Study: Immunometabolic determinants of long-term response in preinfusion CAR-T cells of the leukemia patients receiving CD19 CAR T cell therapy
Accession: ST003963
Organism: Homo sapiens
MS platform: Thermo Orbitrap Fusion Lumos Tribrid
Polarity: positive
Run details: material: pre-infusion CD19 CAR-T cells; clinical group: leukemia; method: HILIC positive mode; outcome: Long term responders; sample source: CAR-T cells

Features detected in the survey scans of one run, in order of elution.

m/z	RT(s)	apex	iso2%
220.133	855	9.4e4	-
121.063	855	1.6e5	-
163.098	856	1.0e6	-
95.060	856	6.8e5	-
149.082	856	4.4e5	-
96.056	856	3.2e5	-
138.103	856	2.8e5	-
96.068	856	2.5e5	-
178.109	856	2.4e5	-
254.175	856	9.8e4	-
119.081	856	5.1e5	-
161.082	856	2.9e5	-
125.084	856	1.5e5	-
183.088	856	1.3e5	-
196.126	856	1.1e5	-
115.087	857	7.0e5	-
223.169	857	1.1e5	-
123.080	859	8.2e5	-
97.065	859	4.3e5	-
221.117	859	9.8e4	-
203.103	860	9.6e4	-
122.071	860	1.1e6	-
163.098	860	8.5e5	-
149.082	860	4.4e5	-
86.084	860	4.2e5	-
136.087	860	4.0e5	-
179.093	860	3.9e5	-
153.113	860	3.7e5	-
137.082	860	3.7e5	-
76.039	860	3.6e5	-
190.109	860	3.3e5	-
161.082	860	2.9e5	-
176.093	860	2.4e5	-
165.077	860	1.9e5	-
197.103	860	1.2e5	-
183.088	860	1.1e5	-
220.119	860	1.0e5	-
84.064	861	1.3e5	-
194.140	862	1.2e5	-
193.109	862	9.9e4	-
